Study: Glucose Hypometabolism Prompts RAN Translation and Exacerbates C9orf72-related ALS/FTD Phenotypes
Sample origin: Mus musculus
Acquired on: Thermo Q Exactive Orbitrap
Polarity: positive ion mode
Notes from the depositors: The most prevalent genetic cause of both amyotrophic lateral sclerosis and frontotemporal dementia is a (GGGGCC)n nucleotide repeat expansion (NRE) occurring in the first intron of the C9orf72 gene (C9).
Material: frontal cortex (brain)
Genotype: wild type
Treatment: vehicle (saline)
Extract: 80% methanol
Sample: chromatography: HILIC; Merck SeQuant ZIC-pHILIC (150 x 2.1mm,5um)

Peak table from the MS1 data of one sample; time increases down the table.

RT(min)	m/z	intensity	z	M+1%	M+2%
9.16	172.096	2.6e4	-	-	-
9.16	407.109	2.5e4	-	-	-
9.16	127.061	2.5e4	-	-	-
9.16	246.180	2.4e4	-	-	-
9.16	354.283	2.1e4	-	-	-
9.16	205.081	2.1e4	-	-	-
9.18	232.128	2.6e4	-	-	-
9.18	228.133	2.4e4	-	-	-
9.18	168.945	2.3e4	-	-	-
9.20	90.091	1.6e5	-	-	-
9.20	113.107	3.7e4	-	-	-
9.20	146.092	2.6e4	-	-	-
9.20	119.060	2.3e4	-	-	-
9.22	112.087	3.7e5	-	-	-
9.22	261.047	1.3e5	-	-	-
9.22	197.053	1.2e5	-	-	-
9.22	117.102	8.6e4	-	-	-
9.22	109.076	7.4e4	-	-	-
9.22	175.071	6.7e4	-	-	-
9.22	106.089	6.0e4	-	-	-
9.22	235.912	5.4e4	-	-	-
9.22	167.081	5.0e4	-	-	-
9.22	209.034	4.0e4	-	-	-
9.22	302.159	3.7e4	-	-	-
9.22	326.154	3.1e4	-	-	-
9.22	233.062	3.1e4	-	-	-
9.22	281.144	2.1e4	-	-	-
9.24	125.071	2.2e5	-	-	-
9.24	271.073	3.0e4	-	-	-
9.24	240.118	3.0e4	-	-	-
9.24	163.139	2.5e4	-	-	-
9.24	457.110	2.2e4	-	-	-
9.26	247.139	3.0e5	1	12	-
9.26	257.096	2.4e5	-	-	-
9.26	96.044	6.7e4	-	-	-
9.26	198.167	4.6e4	-	-	-
9.26	207.097	4.0e4	-	-	-
9.26	365.172	3.1e4	-	-	-
9.26	273.070	2.2e4	-	-	-
9.26	371.112	2.1e4	-	-	-
9.29	88.075	3.3e5	1	5	-
9.29	154.086	3.0e5	1	9	-
9.29	260.170	1.0e5	-	-	-
9.29	322.909	6.2e4	-	-	-
9.29	169.097	4.4e4	-	-	-
9.29	168.076	4.4e4	-	-	-
9.29	168.065	3.8e4	-	-	-
9.29	70.065	3.3e4	-	-	-
9.29	235.114	3.2e4	-	-	-
9.29	207.158	2.9e4	-	-	-
9.31	184.063	2.5e5	-	-	-
9.31	276.143	2.3e5	1	17	-
9.31	186.123	7.5e4	-	-	-
9.31	321.164	4.5e4	-	-	-
9.31	128.081	4.4e4	-	-	-
9.31	354.117	3.7e4	-	-	-
9.31	400.886	3.2e4	-	-	-
9.31	231.096	2.6e4	-	-	-
9.31	251.184	2.3e4	-	-	-
9.31	246.119	2.2e4	-	-	-
9.33	219.097	3.7e5	1	9	-
9.33	163.053	1.8e5	-	-	-
9.33	156.076	1.7e5	-	-	-
9.33	290.159	1.3e5	1	14	-
9.33	188.034	8.9e4	-	-	-
9.33	190.107	8.1e4	-	-	-
9.33	206.101	7.6e4	-	-	-
9.33	231.144	7.4e4	-	-	-
9.33	261.143	6.6e4	-	-	-
9.33	347.116	3.2e4	-	-	-
9.33	206.149	2.1e4	-	-	-
9.35	263.072	2.9e5	1	10	-
9.35	148.096	2.3e5	1	7	-
9.35	233.148	2.3e5	1	13	-
9.35	174.087	1.8e5	-	-	-
9.35	230.113	1.6e5	-	-	-
9.35	243.108	1.4e5	-	-	-
9.35	198.973	9.6e4	-	-	-
9.35	177.086	7.4e4	-	-	-
9.35	308.090	4.9e4	-	-	-
9.35	307.094	4.7e4	-	-	-
9.35	250.050	3.9e4	-	-	-
9.35	310.113	3.7e4	-	-	-
9.35	400.242	3.6e4	-	-	-
9.35	290.268	3.0e4	-	-	-
9.35	194.084	2.9e4	-	-	-
9.35	317.173	2.9e4	-	-	-
9.35	229.117	2.9e4	-	-	-
9.35	216.079	2.8e4	-	-	-
9.35	159.076	2.8e4	-	-	-
9.35	247.128	2.5e4	-	-	-
9.35	134.071	2.3e4	-	-	-
9.35	170.081	2.3e4	-	-	-
9.35	189.134	2.1e4	-	-	-
9.37	198.088	3.6e5	-	-	-
9.37	275.084	1.7e5	-	-	-
9.37	262.127	9.7e4	-	-	-
9.37	214.090	9.2e4	-	-	-
9.37	276.191	8.0e4	-	-	-
9.37	198.042	7.8e4	-	-	-
